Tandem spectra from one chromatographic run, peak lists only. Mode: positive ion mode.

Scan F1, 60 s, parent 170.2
strong (>30%): 56.0 83.1 97.1 111.2 115.1 128.2 129.1 152.3 170.3 170.3
medium (5-30%): 55.1 69.1 82.1 84.1 93.1 106.1 110.1 110.2 124.2 138.2 142.2 147.1 152.2 170.2 170.2
weak (<5%): 55.1 101.1

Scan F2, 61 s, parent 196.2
strong (>30%): 73.0 114.1
medium (5-30%): 91.0 132.1 196.3 196.3

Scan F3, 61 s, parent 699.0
strong (>30%): 85.1 127.2 145.2 163.2 173.5 325.4
medium (5-30%): 84.1 97.1 99.1 113.0 126.2 138.2 153.2 170.3 173.5 195.3 242.7 266.2 289.1 289.4 326.4 457.6 611.8 614.9 699.0
weak (<5%): 221.2

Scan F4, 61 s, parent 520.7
strong (>30%): 75.1 85.1 97.1 127.2 129.2 145.2 155.2 163.2 173.5 173.5 177.3
medium (5-30%): 71.1 73.1 83.1 87.1 91.1 99.1 101.2 111.2 115.2 138.2 159.2 309.4 325.4 503.7 520.7 520.7 520.8

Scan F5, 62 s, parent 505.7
strong (>30%): 85.1 145.2 163.2 173.5 505.7
medium (5-30%): 73.1 84.1 87.1 91.1 97.1 111.2 115.2 126.2 127.2 133.2 147.2 155.2 173.5 177.3 241.3 259.3 295.4 309.4 325.4 431.6 487.7 488.7 505.7

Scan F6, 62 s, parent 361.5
strong (>30%): 361.5
medium (5-30%): 268.4 269.4 296.4 328.5 346.5
weak (<5%): 184.3 213.3 237.3 244.3 270.4 287.4 293.4 297.4 315.4 331.5

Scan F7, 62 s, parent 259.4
strong (>30%): 259.4
medium (5-30%): 184.3 185.3 213.3 223.3 244.3
weak (<5%): 151.2 163.2 170.2 183.3 199.3 208.3 211.3 212.3 241.4 259.4

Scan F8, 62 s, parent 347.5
strong (>30%): 347.5
medium (5-30%): 211.3 255.4 288.4 314.4
weak (<5%): 186.3 238.3 244.3 254.3 257.4 269.4 270.4 279.4 282.4 317.4 332.5

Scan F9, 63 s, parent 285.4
strong (>30%): 285.4
medium (5-30%): 197.3 224.3 225.3 239.3 239.4 252.4 270.4
weak (<5%): 138.2 195.3 226.4 249.4 253.4 267.4 285.4 285.5

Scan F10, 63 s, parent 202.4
strong (>30%): 102.2 202.4
medium (5-30%): 62.1 85.1
weak (<5%): 57.1 84.2 123.2 142.2 202.3

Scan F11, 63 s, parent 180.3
strong (>30%): 180.3
medium (5-30%): 107.2 121.2 180.3
weak (<5%): 57.0 110.1 120.2 137.2 148.2 153.2 162.3 180.2 180.3

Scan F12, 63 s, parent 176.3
strong (>30%): 84.1 116.2
medium (5-30%): 56.1 144.2 158.2 159.2 176.3

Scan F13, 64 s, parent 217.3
strong (>30%): 60.1 70.1 130.2 217.3 217.3
medium (5-30%): 55.1 69.1 84.1 88.2 93.2 97.2 115.1 116.2 144.2 148.2 155.2 176.2 177.1 217.3 217.4
weak (<5%): 166.2

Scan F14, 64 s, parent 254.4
strong (>30%): 254.4 254.4 254.4
medium (5-30%): 58.1 93.1 97.1 195.3 198.3 236.4 254.4
weak (<5%): 57.1 59.1 72.2 73.1 85.1 87.1 127.2 132.1 146.8 146.9 151.2 154.8 180.3 194.3 236.3 254.3

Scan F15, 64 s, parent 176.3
strong (>30%): 84.1 116.2
medium (5-30%): 56.1 144.2 158.2 159.2 176.3

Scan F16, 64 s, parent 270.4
strong (>30%): 270.4 270.4
medium (5-30%): 69.1 85.1 87.1 97.1 99.1 100.2 104.2 146.8 157.2 188.1 194.1 196.3 210.3 212.2 252.4 252.4 253.4 270.4 270.4 270.4 270.5 270.5
weak (<5%): 146.8 146.9 173.2 229.2

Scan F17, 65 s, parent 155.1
strong (>30%): 73.0 91.0 114.1 132.1
medium (5-30%): 95.1 109.1 137.2 155.1 155.3
weak (<5%): 67.1 95.1 155.2

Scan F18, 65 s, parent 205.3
strong (>30%): 55.1 83.1 87.1 111.2 113.2 115.2 143.2 205.3 205.3
medium (5-30%): 55.1 67.1 74.1 75.1 85.1 107.1 115.1 115.2 143.1
weak (<5%): 61.1 97.2

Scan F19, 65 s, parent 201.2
strong (>30%): 70.1 116.1 132.1
medium (5-30%): 81.2 95.2 114.1 123.2 150.1 151.2 160.1 178.2 201.3 201.3
weak (<5%): 57.0 134.1 142.1

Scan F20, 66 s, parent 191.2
strong (>30%): 65.1 93.1 99.1 129.1
medium (5-30%): 73.1 106.1 191.2
weak (<5%): 63.1 111.2 191.3 191.3

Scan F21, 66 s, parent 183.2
strong (>30%): 114.1 132.1
medium (5-30%): 57.0 73.0 91.0 123.2 142.1 155.1 160.1 183.3
weak (<5%): 119.1

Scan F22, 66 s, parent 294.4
strong (>30%): 262.4 294.4 294.5
medium (5-30%): 70.1 74.1 84.2 116.2 127.2 128.2 132.1 134.2 212.2 212.3 230.2 244.4 276.4 294.4 294.4 294.5 294.5
weak (<5%): 85.1 139.2 150.1 155.2 169.2 230.2

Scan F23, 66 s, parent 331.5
strong (>30%): 331.5
medium (5-30%): 129.2 256.4 257.4 285.4 316.4
weak (<5%): 84.2 99.1 146.8 149.2 197.3 205.1 209.3 249.1 267.1 271.4 272.4 284.4 309.2 331.4 331.5 331.6

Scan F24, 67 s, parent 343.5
strong (>30%): 343.5
medium (5-30%): 255.4 282.4 283.4 297.4 297.4 310.4 328.5
weak (<5%): 193.3 247.4 251.4 253.4 265.4 268.4 284.4 311.4

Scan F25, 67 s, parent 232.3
strong (>30%): 84.1 98.2 111.2 113.2 140.2 150.1 168.1 232.3 232.3 232.4 232.4
medium (5-30%): 69.1 83.1 85.1 106.1 115.1 123.2 126.2 132.1 133.1 141.2 158.2 172.3 177.1 182.3 232.3 232.3

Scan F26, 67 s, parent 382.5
strong (>30%): 126.2 138.2 144.2 168.2 186.3 204.3
medium (5-30%): 84.1 97.1 98.2 111.2 115.2 139.2 190.3 200.3 218.3 332.5 382.6
weak (<5%): 127.2

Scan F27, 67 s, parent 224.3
strong (>30%): 114.1 142.1
medium (5-30%): 57.0 73.0 93.2 98.1 132.1 160.1 165.2 224.4 224.4

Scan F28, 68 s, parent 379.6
strong (>30%): 232.3 250.3
medium (5-30%): 71.2 105.1 126.2 138.2 168.2 204.3 233.3 251.3 347.5 379.5 379.6 379.6
weak (<5%): 98.2 125.2 344.5

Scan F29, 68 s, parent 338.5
strong (>30%): 160.3 204.3 306.5 338.5 338.5
medium (5-30%): 74.1 85.1 88.2 98.2 105.2 118.2 127.2 130.2 139.2 142.2 144.2 146.2 181.2 320.5 338.5
weak (<5%): 121.1

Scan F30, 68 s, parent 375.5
strong (>30%): 375.5
medium (5-30%): 256.4 316.4 331.5
weak (<5%): 184.3 244.3 257.4 282.4 283.4 285.4 310.4 311.4 312.2 315.4 332.5 342.5 360.5

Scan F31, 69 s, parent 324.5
strong (>30%): 130.2 146.2 292.4 324.5 324.5
medium (5-30%): 69.1 74.1 84.1 85.1 87.1 97.1 98.2 127.2 139.2 162.2 260.4 274.4 293.4 293.4 306.5 324.5 324.5

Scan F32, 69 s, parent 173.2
strong (>30%): 72.2 173.3
medium (5-30%): 55.1 71.1 73.0 86.2 91.0 91.0 99.1 114.1 132.1 132.1 132.2 150.1
weak (<5%): 56.0 67.1 81.1 85.1 95.1 97.1 100.2 109.2 113.2 127.2 150.1 155.1 156.3 173.5

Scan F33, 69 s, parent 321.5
strong (>30%): 177.2 193.3 194.3 235.3 253.4 289.4 290.4 321.4 321.5 321.5 321.5
medium (5-30%): 125.2 135.2 136.2 154.2 161.2 176.2 195.3 219.3 275.1 303.5

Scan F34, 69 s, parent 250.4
strong (>30%): 250.4 250.4
medium (5-30%): 84.1 105.1 126.2 138.2 200.3 204.3 218.3 232.3 232.3 232.4 250.3 250.4 250.4
weak (<5%): 85.1 86.1 97.1 124.1 146.2

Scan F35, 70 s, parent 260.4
strong (>30%): 214.3 260.4
medium (5-30%): 122.2 124.2 136.2 152.2 154.2 160.3 164.2 182.3 186.3 200.3 224.3 242.3 260.4
weak (<5%): 100.2 154.2 155.1 173.1 191.1 191.2

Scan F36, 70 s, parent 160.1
strong (>30%): 160.2
medium (5-30%): 57.0 73.0 114.1 130.2 132.1 132.2
weak (<5%): 55.1 60.1 86.1 86.2 91.0 100.2 101.2 115.2 116.1 117.2 118.2 119.1 128.2 131.2 142.1 143.2 150.1 160.1 160.3

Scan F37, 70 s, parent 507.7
strong (>30%): 361.5 507.7
medium (5-30%): 362.5
weak (<5%): 146.8 244.3 269.4 293.4 328.5 347.5 490.6

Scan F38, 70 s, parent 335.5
strong (>30%): 162.3 304.5 335.5 335.5 335.5 335.6
medium (5-30%): 84.1 85.1 99.1 115.2 126.2 127.2 144.2 173.5 194.3 214.3 303.5 307.2 317.5 335.5

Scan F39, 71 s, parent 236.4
strong (>30%): 236.4 236.4
medium (5-30%): 190.2 208.2 218.3 236.3 236.4
weak (<5%): 97.1 115.1 134.2 149.1 155.1 162.3 173.1 173.1 173.5 176.3 177.1 178.3 190.3 191.2 192.3 194.1 201.3 204.3 214.2 218.3 218.4

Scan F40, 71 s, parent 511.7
strong (>30%): 493.7 511.7
medium (5-30%): 81.1 83.1 85.1 97.1 105.2 111.2 131.2 131.2 165.2 165.3 173.5 181.2 189.2 195.3 199.3 215.3 217.3 231.3 233.3 243.3 257.4 261.4 287.4 475.6 494.7 511.8

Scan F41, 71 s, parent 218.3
strong (>30%): 84.1 115.1 126.2 138.2 177.1 218.3
medium (5-30%): 56.0 85.1 96.1 97.1 98.2 99.1 109.1 133.1 136.1 140.2 144.2 149.1 151.2 154.2 158.2 158.2 182.3 195.2 218.2 218.3 218.4 218.4

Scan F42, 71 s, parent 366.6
strong (>30%): 88.2 112.2 174.3 188.3 366.5 366.6 366.6
medium (5-30%): 81.1 83.1 85.1 85.1 98.2 99.1 111.2 113.2 132.2 138.2 146.8 146.8 146.9 156.3 179.2 277.3 330.4 366.4

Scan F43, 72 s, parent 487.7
strong (>30%): 487.7
medium (5-30%): 173.5 327.6
weak (<5%): 74.1 77.1 84.5 85.1 88.6 99.1 103.8 111.2 115.4 127.2 129.2 138.2 198.8 244.3 245.4 259.4 309.4 310.3 346.0 413.6 472.7

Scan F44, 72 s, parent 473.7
strong (>30%): 473.7
medium (5-30%): 173.5 173.5 473.6 473.7
weak (<5%): 69.1 70.5 85.1 96.3 97.1 98.8 99.9 109.7 115.2 116.7 127.2 129.0 129.2 155.2 161.3 183.4 245.3 279.6 406.6 408.3

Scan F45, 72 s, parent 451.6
strong (>30%): 126.2 138.2 144.2 186.3 204.3 230.3 248.4
medium (5-30%): 84.1 97.1 98.2 152.2 162.2 168.2 173.5 205.3 451.6 451.6 451.7
weak (<5%): 261.0 283.2 423.5 445.8

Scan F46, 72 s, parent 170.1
strong (>30%): 56.0 83.1 84.1 97.1 110.2 111.2 115.1 128.2 129.1 170.2 170.3 170.3
medium (5-30%): 55.1 69.1 82.1 86.1 97.1 110.2 129.1 138.2 138.2 147.1 152.2 170.3
weak (<5%): 111.2 129.1 147.1

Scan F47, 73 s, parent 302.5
strong (>30%): 86.2 172.3 302.5
medium (5-30%): 70.1 74.1 84.1 84.2 115.2 116.2 126.2 130.2 156.3 172.3 302.4 302.5 302.5 302.5
weak (<5%): 169.2 238.1 239.1

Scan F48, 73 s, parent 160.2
strong (>30%): 160.2
medium (5-30%): 73.0 114.1 130.2 132.1 132.2 150.1
weak (<5%): 57.0 60.1 71.0 86.1 87.1 91.0 109.1 115.2 116.1 117.2 118.2 131.2 137.1 142.2 143.2 155.1 160.3 160.3 160.3

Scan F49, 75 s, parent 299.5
strong (>30%): 299.5
medium (5-30%): 224.3 225.3 239.4 252.4 253.4 284.4
weak (<5%): 138.2 138.2 173.5 193.3 231.3 255.4 267.4 281.4 299.5

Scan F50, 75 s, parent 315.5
strong (>30%): 315.5
medium (5-30%): 149.2 227.3 271.4 315.5
weak (<5%): 70.1 84.2 105.1 140.2 146.8 146.8 146.9 146.9 152.2 173.5 195.1 212.3 215.1 240.3 252.2 273.2 297.4 300.4 315.4 315.5

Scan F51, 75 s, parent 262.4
strong (>30%): 262.4
medium (5-30%): 74.1 102.2 162.2 244.4 262.4 262.4
weak (<5%): 83.1 128.2 139.2 171.3 173.5 198.2 202.3 244.4 245.3 262.4 262.5

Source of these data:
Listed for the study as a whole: Synechococcus, environmental samples
Mass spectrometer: Orbitrap ID-X
This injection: method: Orbitrap ID-X, positive mode, MS2; extract: PPL solid-phase extraction
Data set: DOM Interlab-LCMS 2021 - lab13
